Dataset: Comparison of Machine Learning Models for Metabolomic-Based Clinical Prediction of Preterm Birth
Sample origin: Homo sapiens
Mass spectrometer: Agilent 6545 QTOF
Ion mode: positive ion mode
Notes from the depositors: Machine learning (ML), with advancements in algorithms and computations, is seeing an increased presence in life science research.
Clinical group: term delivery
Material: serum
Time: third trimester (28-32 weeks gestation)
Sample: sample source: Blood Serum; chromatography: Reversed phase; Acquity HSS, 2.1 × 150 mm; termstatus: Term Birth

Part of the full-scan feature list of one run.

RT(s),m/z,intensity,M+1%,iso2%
278,251.146,6.2e3,23,-
278,393.180,2.0e3,21,-
278,245.086,1.9e3,-,-
278,83.530,1.4e3,-,-
278,118.051,1.4e3,-,-
278,104.044,6.5e3,-,-
278,193.080,3.9e3,9,-
278,209.078,3.3e3,-,-
278,287.150,1.9e3,31,-
278,106.991,1.1e3,-,-
278,114.091,1.0e3,-,-
278,172.144,8.7e2,-,-
278,239.087,3.7e3,11,-
278,759.396,2.0e3,32,-
278,97.036,8.9e2,-,-
279,211.142,1.2e3,-,-
279,124.036,9.9e2,-,-
279,451.249,1.8e3,23,-
279,143.060,1.1e3,-,-
279,311.079,1.0e3,-,-
279,475.323,8.9e2,-,-
279,192.101,3.1e3,14,-
279,221.078,2.2e3,-,-
279,280.143,1.1e3,-,-
280,203.044,1.5e3,-,-
280,469.277,1.3e3,31,-
280,930.547,1.6e3,-,-
281,307.099,4.4e3,9,-
281,205.044,1.8e3,-,-
281,604.352,1.0e3,-,-
281,929.544,3.7e3,-,-
281,183.062,3.7e3,10,-
281,625.373,2.0e3,-,-
281,539.266,1.9e3,24,-
281,144.549,1.8e3,-,-
281,233.114,1.7e3,-,-
281,316.149,9.1e2,-,-
282,279.119,1.1e3,-,-
282,262.088,1.4e3,-,-
282,728.914,1.3e3,51,-
282,471.195,5.0e3,15,27
282,663.874,1.3e3,-,-
282,699.439,1.1e3,47,-
282,261.156,1.0e3,-,-
282,163.549,2.5e3,-,-
282,471.736,1.6e3,46,-
282,803.423,1.3e3,43,-
282,169.086,1.3e3,-,-
282,291.080,8.9e2,-,-
283,229.106,6.1e3,11,-
283,335.135,3.1e3,17,-
283,257.135,3.0e3,-,-
283,103.054,1.5e3,-,-
283,147.092,1.3e3,-,-
283,350.224,1.2e3,51,-
283,672.878,1.1e3,35,-
283,213.073,1.0e3,-,-
283,386.203,3.7e3,24,-
283,397.158,3.0e3,16,32
283,719.408,2.0e3,64,-
283,783.947,1.7e3,79,-
283,775.444,1.5e3,-,-
283,213.111,1.0e3,-,-
283,236.118,9.1e2,-,-
283,624.371,6.6e3,-,-
283,564.356,2.3e3,31,-
283,728.413,1.5e3,-,-
283,211.131,1.1e3,-,-
283,268.151,9.8e2,-,-
284,622.355,9.6e2,-,-
284,413.206,2.5e3,39,-
284,219.099,2.1e3,-,-
284,774.942,1.6e3,59,-
284,720.411,9.2e2,-,-
285,736.440,1.8e3,-,-
285,921.428,1.2e3,-,-
285,411.495,1.2e3,49,-
285,279.096,1.6e3,-,-
285,216.099,1.4e3,-,-
285,597.765,1.3e3,68,-
285,608.756,1.2e3,64,-
285,461.218,1.2e3,35,-
285,587.335,9.6e2,-,-
285,343.135,9.2e2,-,-
285,677.397,2.9e3,39,-
285,301.161,1.1e3,-,-
285,238.143,8.9e2,-,-
286,323.094,5.6e3,9,-
286,383.130,3.2e3,16,-
286,253.140,2.3e3,-,-
286,525.738,2.0e3,48,-
286,830.476,1.8e3,81,-
286,363.478,1.3e3,55,-
286,592.345,1.1e3,38,-
286,735.438,5.0e3,-,-
286,324.169,1.0e3,-,-
286,251.174,4.4e3,14,-
286,554.249,2.5e3,53,-
286,382.485,1.5e3,60,-
286,414.234,1.4e3,-,-
286,789.462,1.1e3,-,-
287,126.091,5.1e3,-,-
287,121.088,2.0e3,-,-
287,573.223,1.1e3,49,-
287,283.114,1.1e3,-,-
287,234.115,9.4e2,-,-
287,239.088,2.3e3,-,-
287,201.111,1.3e3,-,-
287,839.982,1.3e3,31,-
287,132.039,1.1e3,-,-
287,847.452,1.1e3,-,-
287,653.334,5.6e3,22,11
287,255.120,4.8e3,14,-
287,338.161,2.8e3,32,-
287,791.998,2.0e3,-,-
287,405.758,1.2e3,48,-
287,267.156,1.1e3,-,-
287,281.188,9.5e2,-,-
287,642.869,9.4e2,80,-
287,131.001,8.9e2,-,-
287,791.597,8.9e2,59,-
288,391.192,2.5e3,22,-
288,792.199,1.6e3,-,-
288,792.401,1.1e3,-,-
288,685.354,9.8e2,-,-
288,111.525,9.8e2,-,-
288,655.279,2.7e3,66,-
288,791.798,1.7e3,-,-
288,583.291,1.3e3,-,-
288,674.252,1.1e3,72,-
288,269.135,7.2e3,10,-
288,306.205,4.8e3,18,-
288,666.270,3.4e3,63,-
288,435.219,2.8e3,42,-
288,345.150,2.4e3,-,-
288,864.407,2.3e3,32,-
288,449.838,1.9e3,60,-
288,158.117,1.6e3,-,-
288,127.074,1.5e3,-,-
288,227.088,1.4e3,-,-
288,432.708,1.1e3,49,-
288,211.142,9.4e2,-,-
289,161.057,2.2e3,-,-
289,839.481,1.6e3,-,-
289,189.050,1.5e3,-,-
289,831.479,1.1e3,-,-
289,260.139,9.8e2,-,-
289,676.669,1.3e3,110,-
289,895.014,1.3e3,-,-
289,282.159,4.0e3,-,-
289,122.059,3.9e3,-,-
289,165.088,3.9e3,-,-
289,197.078,3.4e3,-,-
289,215.125,2.3e3,-,-
289,580.344,1.1e3,47,-
290,886.010,1.2e3,125,-
290,197.115,1.0e3,-,-
290,698.403,1.0e3,91,-
290,318.164,6.7e3,23,-
290,95.086,2.5e3,-,-
290,788.465,2.0e3,-,-
290,475.323,2.0e3,25,-
290,191.067,1.6e3,-,-
290,608.382,1.5e3,28,-
290,895.517,1.3e3,55,-
290,950.548,1.2e3,92,-
290,197.048,1.0e3,-,-
290,256.144,9.0e2,-,-
290,123.080,1.8e3,-,-
290,538.808,1.8e3,24,-
290,203.066,1.6e3,-,-
290,941.544,1.4e3,75,-
291,421.239,6.7e3,18,-
291,109.101,1.5e3,-,-
291,997.579,1.1e3,-,-
291,297.180,6.0e3,14,-
291,195.149,1.5e3,-,-
291,455.259,9.1e2,-,-
291,944.563,7.0e3,24,-
291,247.054,5.0e3,8,-
291,157.085,3.1e3,-,-
291,137.060,2.8e3,-,-
291,141.536,1.6e3,-,-
291,594.844,1.3e3,-,-
291,942.046,1.2e3,-,-
291,224.126,1.1e3,-,-
292,172.133,3.5e3,11,-
292,957.571,2.3e3,-,-
292,97.065,1.3e3,-,-
292,483.274,1.3e3,67,-
292,98.044,1.1e3,-,-
292,461.292,1.1e3,54,-
292,252.123,9.2e2,-,-
293,229.104,7.5e3,8,-
293,352.164,3.5e3,22,-
293,298.154,2.6e3,-,-
293,317.156,2.4e3,-,-
293,958.573,1.2e3,-,-
293,454.754,9.4e2,-,-
293,997.078,8.9e2,-,-
